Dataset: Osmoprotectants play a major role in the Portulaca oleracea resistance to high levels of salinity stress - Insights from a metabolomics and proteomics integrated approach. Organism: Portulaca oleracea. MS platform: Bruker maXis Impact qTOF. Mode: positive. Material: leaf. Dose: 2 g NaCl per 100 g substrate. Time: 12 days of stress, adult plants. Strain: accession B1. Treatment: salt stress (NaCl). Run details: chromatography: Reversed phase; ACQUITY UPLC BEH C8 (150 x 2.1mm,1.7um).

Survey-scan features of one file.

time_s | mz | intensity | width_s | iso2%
294 | 371.229 | 1.1e3 | 14 | -
294 | 868.123 | 9.1e2 | 32 | -
294 | 604.836 | 9.0e2 | 7 | -
295 | 719.856 | 1.1e3 | 9 | -
295 | 313.275 | 9.7e2 | 7 | -
295 | 431.380 | 9.1e2 | 16 | -
295 | 838.601 | 1.3e3 | 31 | -
296 | 778.233 | 1.4e3 | 12 | -
298 | 1013.227 | 9.2e2 | 23 | -
298 | 315.156 | 8.9e2 | 47 | -
298 | 664.464 | 8.2e2 | 8 | -
298 | 763.299 | 1.7e3 | 11 | -
298 | 762.903 | 1.1e3 | 10 | -
298 | 739.872 | 1.1e3 | 10 | -
298 | 763.248 | 1.1e3 | 4 | -
298 | 855.956 | 9.9e2 | 15 | -
299 | 526.432 | 8.9e2 | 9 | -
299 | 766.615 | 2.1e3 | 15 | -
300 | 822.642 | 1.6e3 | 10 | -
300 | 509.849 | 1.2e3 | 37 | -
300 | 904.536 | 9.6e2 | 9 | -
301 | 869.680 | 1.3e3 | 12 | -
301 | 763.016 | 1.3e3 | 5 | -
301 | 571.387 | 9.8e2 | 12 | -
301 | 764.299 | 9.1e2 | 3 | -
301 | 372.320 | 8.2e2 | 2 | -
301 | 821.594 | 1.3e3 | 17 | -
301 | 797.245 | 1.2e3 | 34 | -
301 | 932.673 | 8.4e2 | 7 | -
302 | 1002.645 | 1.5e3 | 11 | -
302 | 806.609 | 1.1e3 | 11 | -
302 | 623.031 | 9.2e2 | 3 | -
302 | 768.556 | 1.2e3 | 9 | -
302 | 874.634 | 9.3e2 | 25 | -
303 | 952.360 | 9.1e2 | 13 | -
303 | 397.271 | 8.2e2 | 5 | -
303 | 395.367 | 1.6e3 | 10 | -
303 | 432.281 | 8.6e2 | 6 | -
303 | 433.332 | 8.4e2 | 3 | -
303 | 589.481 | 8.4e2 | 7 | -
304 | 682.635 | 2.2e3 | 10 | -
304 | 925.662 | 1.2e3 | 14 | -
304 | 1041.745 | 9.2e2 | 34 | -
304 | 805.606 | 1.5e3 | 13 | -
304 | 435.362 | 8.5e2 | 9 | -
305 | 934.656 | 1.9e3 | 11 | 34
305 | 986.622 | 1.2e3 | 11 | -
305 | 748.610 | 1.2e3 | 14 | -
305 | 816.594 | 9.2e2 | 37 | -
305 | 762.308 | 9.0e2 | 4 | -
305 | 683.638 | 1.1e3 | 10 | -
305 | 1003.645 | 9.5e2 | 11 | -
305 | 739.871 | 8.1e2 | 2 | -
306 | 681.160 | 1.0e3 | 9 | -
307 | 411.363 | 1.1e3 | 10 | -
307 | 642.803 | 9.9e2 | 19 | -
307 | 700.510 | 8.9e2 | 5 | -
308 | 399.362 | 1.8e3 | 11 | -
308 | 952.693 | 1.0e3 | 9 | -
308 | 752.037 | 8.8e2 | 10 | -
308 | 547.539 | 9.8e2 | 14 | -
308 | 971.705 | 9.0e2 | 6 | -
308 | 324.153 | 8.7e2 | 7 | -
309 | 424.896 | 9.0e2 | 4 | -
309 | 430.890 | 8.7e2 | 6 | -
309 | 855.623 | 1.5e3 | 7 | -
309 | 947.578 | 1.2e3 | 12 | -
309 | 894.652 | 1.1e3 | 9 | -
309 | 981.596 | 9.0e2 | 2 | -
310 | 468.390 | 9.4e2 | 43 | -
310 | 758.222 | 8.6e2 | 4 | -
310 | 878.587 | 1.5e3 | 12 | -
310 | 378.900 | 8.4e2 | 4 | -
311 | 826.573 | 1.3e3 | 14 | -
311 | 331.923 | 9.6e2 | 11 | -
311 | 720.526 | 9.3e2 | 4 | -
311 | 1010.731 | 9.0e2 | 3 | -
311 | 438.380 | 8.5e2 | 5 | -
312 | 946.573 | 1.6e3 | 10 | -
312 | 894.316 | 1.3e3 | 25 | -
312 | 300.896 | 1.1e3 | 11 | -
312 | 306.895 | 9.3e2 | 5 | -
312 | 623.122 | 8.2e2 | 6 | -
313 | 473.401 | 1.8e3 | 11 | -
313 | 424.897 | 1.2e3 | 84 | -
313 | 486.307 | 1.0e3 | 19 | -
313 | 430.915 | 1.0e3 | 4 | -
313 | 739.204 | 1.2e3 | 50 | -
313 | 424.364 | 9.2e2 | 19 | -
314 | 490.426 | 9.6e2 | 8 | -
314 | 662.149 | 1.1e3 | 6 | -
314 | 445.369 | 1.0e3 | 13 | -
314 | 297.242 | 8.8e2 | 21 | -
315 | 433.331 | 8.6e2 | 8 | -
315 | 413.415 | 2.0e3 | 9 | -
315 | 345.135 | 1.1e3 | 18 | -
315 | 453.405 | 1.0e3 | 14 | -
315 | 751.536 | 9.5e2 | 24 | -
315 | 414.419 | 9.5e2 | 6 | -
316 | 810.080 | 1.0e3 | 27 | -
316 | 379.013 | 2.2e3 | 4 | -
316 | 471.868 | 2.1e3 | 4 | -
316 | 499.899 | 1.5e3 | 5 | -
316 | 431.426 | 1.0e3 | 12 | -
316 | 354.284 | 9.6e2 | 20 | -
316 | 513.844 | 9.4e2 | 5 | -
316 | 336.930 | 9.0e2 | 6 | -
316 | 499.826 | 8.9e2 | 4 | -
316 | 817.651 | 8.4e2 | 12 | -
317 | 453.785 | 1.3e3 | 13 | -
317 | 322.915 | 1.3e3 | 11 | -
317 | 531.854 | 1.1e3 | 5 | -
317 | 295.924 | 9.6e2 | 7 | -
318 | 1521.974 | 1.4e3 | 18 | -
318 | 700.844 | 1.2e3 | 21 | -
318 | 495.833 | 1.1e3 | 42 | -
318 | 485.849 | 1.0e3 | 2 | -
319 | 719.856 | 1.2e3 | 54 | -
319 | 490.862 | 1.1e3 | 15 | -
319 | 839.101 | 9.2e2 | 57 | -
319 | 803.596 | 8.6e2 | 6 | -
319 | 388.255 | 1.2e3 | 70 | -
319 | 971.705 | 8.4e2 | 19 | -
320 | 664.465 | 8.5e2 | 18 | -
321 | 353.267 | 1.1e3 | 49 | -
321 | 297.878 | 1.0e3 | 15 | -
321 | 798.639 | 1.0e3 | 6 | -
321 | 926.165 | 9.0e2 | 30 | -
321 | 720.191 | 1.4e3 | 74 | -
322 | 593.515 | 1.8e3 | 11 | -
322 | 594.519 | 1.3e3 | 6 | -
322 | 331.285 | 1.1e3 | 8 | -
322 | 823.574 | 1.1e3 | 11 | -
322 | 372.320 | 9.9e2 | 25 | -
322 | 874.636 | 9.3e2 | 14 | -
322 | 752.037 | 8.5e2 | 5 | -
323 | 772.586 | 2.1e3 | 9 | -
323 | 984.710 | 9.4e2 | 5 | -
323 | 870.623 | 2.0e3 | 10 | -
324 | 381.299 | 2.2e3 | 26 | -
324 | 436.279 | 1.3e3 | 31 | -
324 | 817.263 | 1.1e3 | 38 | -
325 | 954.686 | 1.1e3 | 64 | -
325 | 773.589 | 1.2e3 | 11 | -
325 | 300.894 | 8.9e2 | 6 | -
325 | 315.158 | 8.4e2 | 7 | -
326 | 433.332 | 1.1e3 | 23 | -
326 | 723.016 | 9.8e2 | 5 | -
326 | 751.537 | 9.0e2 | 7 | -
326 | 643.519 | 1.1e3 | 12 | -
326 | 684.203 | 8.1e2 | 5 | -
327 | 816.595 | 9.6e2 | 13 | -
327 | 297.242 | 8.3e2 | 4 | -
327 | 455.387 | 1.0e3 | 10 | -
328 | 952.690 | 1.0e3 | 6 | -
328 | 809.583 | 9.8e2 | 22 | -
328 | 453.349 | 1.6e3 | 7 | -
328 | 851.762 | 1.6e3 | 10 | -
328 | 744.627 | 1.0e3 | 10 | -
328 | 601.519 | 9.6e2 | 8 | -
328 | 858.625 | 8.6e2 | 8 | -
329 | 438.380 | 2.3e3 | 6 | -
329 | 308.194 | 9.8e2 | 25 | -
329 | 432.422 | 1.6e3 | 11 | -
329 | 359.316 | 1.3e3 | 12 | -
329 | 461.364 | 1.2e3 | 68 | -
329 | 345.134 | 1.1e3 | 20 | -
330 | 739.873 | 1.1e3 | 37 | -
330 | 509.850 | 8.8e2 | 11 | -
330 | 300.896 | 8.2e2 | 4 | -
330 | 415.391 | 1.7e3 | 8 | -
330 | 868.121 | 1.0e3 | 19 | -
330 | 835.940 | 8.4e2 | 17 | -
331 | 339.290 | 1.2e3 | 10 | -
331 | 660.486 | 8.6e2 | 10 | -
332 | 925.662 | 9.9e2 | 20 | -
332 | 984.207 | 9.0e2 | 21 | -
332 | 619.529 | 1.1e3 | 9 | -
332 | 1070.767 | 8.6e2 | 15 | -
333 | 471.796 | 9.9e2 | 8 | -
333 | 681.497 | 1.2e3 | 5 | -
333 | 983.701 | 9.0e2 | 5 | -
334 | 420.321 | 1.1e3 | 4 | -
334 | 913.999 | 1.2e3 | 26 | -
334 | 363.312 | 8.4e2 | 8 | -
335 | 693.494 | 8.8e2 | 8 | -
336 | 451.335 | 1.6e3 | 8 | -
336 | 836.275 | 1.2e3 | 41 | -
336 | 855.956 | 1.1e3 | 15 | -
336 | 846.703 | 1.3e3 | 12 | -
336 | 819.571 | 9.2e2 | 7 | -
336 | 300.894 | 8.5e2 | 4 | -
337 | 436.364 | 9.8e2 | 5 | -
337 | 681.162 | 9.1e2 | 13 | -
337 | 662.151 | 9.0e2 | 4 | -
338 | 868.121 | 1.2e3 | 20 | -
338 | 797.581 | 1.4e3 | 94 | -
338 | 868.685 | 1.1e3 | 12 | -
338 | 855.288 | 1.1e3 | 12 | -
338 | 473.830 | 8.5e2 | 18 | -
